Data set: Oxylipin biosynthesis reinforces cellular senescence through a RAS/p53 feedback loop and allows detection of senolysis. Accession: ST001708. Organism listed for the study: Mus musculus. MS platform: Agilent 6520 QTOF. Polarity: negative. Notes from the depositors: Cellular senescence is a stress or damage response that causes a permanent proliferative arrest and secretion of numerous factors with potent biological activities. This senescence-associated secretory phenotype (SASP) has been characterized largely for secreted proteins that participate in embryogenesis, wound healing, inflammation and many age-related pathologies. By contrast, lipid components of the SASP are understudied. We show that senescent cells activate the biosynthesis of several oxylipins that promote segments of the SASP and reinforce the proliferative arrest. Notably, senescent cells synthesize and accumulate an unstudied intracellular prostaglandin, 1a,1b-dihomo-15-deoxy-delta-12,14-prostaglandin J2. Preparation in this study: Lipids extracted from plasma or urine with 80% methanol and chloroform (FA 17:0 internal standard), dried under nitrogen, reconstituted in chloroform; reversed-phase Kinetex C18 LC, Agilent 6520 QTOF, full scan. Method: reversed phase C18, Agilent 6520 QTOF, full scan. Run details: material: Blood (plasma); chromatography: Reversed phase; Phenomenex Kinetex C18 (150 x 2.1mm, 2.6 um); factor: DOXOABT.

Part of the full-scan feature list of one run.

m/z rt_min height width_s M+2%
673.605 32.72 1.5e3 24 -
802.646 32.72 1.4e3 11 -
807.658 32.73 3.1e3 29 -
798.384 32.73 2.8e3 15 -
947.763 32.73 2.4e3 21 -
878.745 32.73 2.0e3 30 -
1047.825 32.73 1.9e3 18 -
595.484 32.73 1.8e3 11 -
1021.805 32.73 1.8e3 15 -
1119.856 32.73 1.7e3 22 -
1075.869 32.73 1.6e3 24 -
1089.846 32.73 1.6e3 7 -
992.801 32.73 1.6e3 9 -
403.314 32.73 1.5e3 27 -
894.736 32.73 1.4e3 6 -
1131.879 32.73 1.4e3 17 -
742.563 32.73 1.3e3 12 -
939.693 32.73 1.2e3 11 -
773.663 32.75 2.4e3 11 -
873.726 32.75 2.1e3 11 -
705.617 32.75 2.0e3 18 -
1105.875 32.75 1.8e3 12 -
565.509 32.75 1.6e3 10 -
1015.807 32.75 1.2e3 12 -
157.086 32.77 3.2e3 25 -
437.413 32.77 2.1e3 7 -
1122.006 32.77 1.4e3 11 -
693.598 32.79 2.6e3 25 -
963.769 32.79 2.6e3 23 -
733.637 32.79 2.4e3 14 -
721.614 32.79 2.3e3 13 -
949.745 32.79 2.3e3 24 -
975.782 32.79 2.2e3 10 -
765.651 32.79 2.2e3 18 -
806.452 32.79 2.0e3 27 -
782.375 32.79 1.9e3 30 -
959.761 32.79 1.8e3 18 -
836.427 32.79 1.8e3 21 -
923.725 32.79 1.7e3 9 -
723.561 32.79 1.7e3 28 -
609.487 32.79 1.7e3 10 -
1093.836 32.79 1.5e3 12 -
911.688 32.79 1.4e3 11 -
908.540 32.79 1.3e3 15 -
282.252 32.80 1.5e3 27 -
887.709 32.80 1.5e3 7 -
1003.822 32.80 1.4e3 21 -
861.743 32.82 2.2e3 18 -
801.646 32.82 1.8e3 9 -
118.059 32.82 1.4e3 36 -
757.623 32.82 1.3e3 12 -
749.629 32.84 2.9e3 11 -
780.370 32.84 2.7e3 33 -
680.609 32.84 2.7e3 12 -
769.400 32.84 2.4e3 12 -
779.666 32.84 2.4e3 32 -
735.613 32.84 2.4e3 9 -
993.792 32.84 2.3e3 48 -
792.675 32.84 1.8e3 7 -
837.664 32.84 1.8e3 12 -
879.741 32.84 1.8e3 8 -
1049.823 32.84 1.7e3 22 -
341.331 32.84 1.5e3 20 -
978.789 32.84 1.4e3 14 -
1133.878 32.84 1.4e3 5 -
990.798 32.84 1.4e3 13 -
890.752 32.84 1.3e3 11 -
804.697 32.84 1.3e3 7 -
918.738 32.84 1.2e3 13 -
860.734 32.84 1.2e3 9 -
325.234 32.85 2.5e3 11 -
635.590 32.85 2.2e3 18 -
223.029 32.85 1.8e3 26 -
550.530 32.85 1.6e3 16 -
907.726 32.85 1.5e3 24 -
125.024 32.85 1.4e3 30 -
505.051 32.87 2.3e3 51 -
325.238 32.87 2.2e3 12 -
579.517 32.87 1.9e3 13 -
619.560 32.87 1.9e3 11 -
679.596 32.87 1.9e3 15 -
165.125 32.87 1.7e3 17 -
101.023 32.87 1.6e3 21 -
975.804 32.87 1.6e3 12 -
167.138 32.87 1.3e3 20 -
187.061 32.87 1.2e3 9 -
411.319 32.87 1.2e3 22 -
907.538 32.89 3.2e3 18 -
805.667 32.89 2.7e3 8 -
877.746 32.89 2.6e3 21 -
905.728 32.89 2.4e3 12 -
664.620 32.89 2.3e3 36 -
823.669 32.89 2.2e3 13 -
772.603 32.89 2.1e3 15 -
989.790 32.89 2.0e3 6 -
964.758 32.89 1.8e3 21 -
678.597 32.89 1.7e3 13 -
1006.809 32.89 1.7e3 14 -
1087.851 32.89 1.5e3 11 -
734.629 32.89 1.5e3 11 -
353.340 32.90 2.8e3 63 -
137.095 32.90 1.8e3 24 -
789.680 32.90 1.7e3 9 -
591.552 32.92 2.2e3 12 -
181.154 32.92 1.8e3 31 -
493.271 32.92 1.3e3 10 -
163.110 32.92 1.2e3 14 -
682.576 32.94 2.5e3 18 -
667.141 32.94 2.3e3 39 -
692.617 32.94 2.2e3 14 -
623.502 32.94 1.8e3 12 -
607.524 32.94 1.7e3 10 -
965.739 32.94 1.7e3 9 -
874.721 32.94 1.6e3 18 -
750.569 32.94 1.6e3 6 -
1001.794 32.94 1.6e3 9 -
1061.844 32.94 1.4e3 11 -
1009.791 32.94 1.4e3 15 -
760.619 32.94 1.4e3 12 -
1147.878 32.94 1.2e3 14 -
465.448 32.95 2.5e3 17 -
825.639 32.95 1.7e3 19 -
171.101 32.97 2.3e3 17 -
151.075 32.97 1.7e3 23 -
200.120 32.99 2.1e3 27 -
933.763 32.99 2.0e3 9 -
1005.798 32.99 1.8e3 13 -
923.719 32.99 1.8e3 18 -
733.645 32.99 1.6e3 6 -
876.723 32.99 1.6e3 9 -
668.142 32.99 1.6e3 16 -
977.769 32.99 1.5e3 9 -
969.617 33.00 3.0e3 30 -
213.143 33.00 3.0e3 9 -
535.501 33.00 2.4e3 10 -
171.066 33.00 1.9e3 16 -
917.770 33.00 1.5e3 15 -
828.649 33.00 1.3e3 12 -
153.091 33.02 3.1e3 11 -
521.464 33.02 1.9e3 7 -
479.426 33.02 1.3e3 7 -
190.944 33.02 1.2e3 20 -
803.617 33.04 2.4e3 6 -
765.626 33.04 1.6e3 12 -
833.689 33.04 1.6e3 8 -
826.627 33.04 1.6e3 25 -
721.590 33.04 1.5e3 5 -
169.083 33.05 3.1e3 5 -
423.417 33.05 2.2e3 12 -
395.375 33.05 2.1e3 6 -
1055.937 33.05 1.7e3 30 -
605.553 33.07 1.6e3 8 -
564.530 33.07 1.3e3 8 -
739.477 33.09 2.9e3 15 -
825.626 33.09 2.0e3 13 -
765.638 33.09 1.4e3 8 -
1023.784 33.09 1.2e3 6 -
789.678 33.11 1.5e3 11 -
89.026 33.11 1.5e3 19 -
799.665 33.12 1.4e3 15 -
241.145 33.14 2.2e3 6 -
748.642 33.14 1.4e3 8 -
749.628 33.14 1.3e3 13 -
137.093 33.16 1.3e3 19 -
109.063 33.17 1.3e3 12 -
879.742 33.19 1.2e3 9 -
195.131 33.22 2.0e3 6 -
965.999 33.24 2.0e3 25 -
241.137 33.29 1.4e3 6 -
155.068 33.32 1.3e3 7 -
127.071 33.32 1.2e3 6 -
174.969 33.37 1.8e3 21 -
96.961 33.37 1.6e3 27 -
1036.995 33.44 1.2e3 13 -
1055.948 33.53 1.6e3 17 -
268.951 33.68 1.2e3 6 -
101.002 33.71 2.4e3 24 -
983.018 33.74 1.2e3 71 -
768.863 33.78 1.3e3 17 -
218.933 33.85 1.6e3 24 -
384.934 33.95 3.2e3 30 -
201.024 34.00 1.5e3 19 -
116.972 34.08 1.7e3 35 -
216.934 34.10 1.9e3 27 -
574.966 34.10 1.2e3 11 -
492.965 34.18 1.3e3 31 -
176.988 34.22 2.8e3 39 -
249.964 34.25 2.0e3 130 -
172.941 34.49 1.3e3 51 -
1055.950 34.54 1.8e3 52 -
281.250 34.87 1.3e3 5 -
281.247 34.97 1.4e3 22 -
1055.946 35.13 1.4e3 37 -
281.249 35.36 1.2e3 7 -
176.991 35.45 1.6e3 7 -
281.247 35.66 1.7e3 18 -
117.056 35.71 2.5e3 16 -
194.987 35.73 1.7e3 10 -
384.935 35.77 2.6e3 8 -
117.056 35.97 1.7e3 12 -
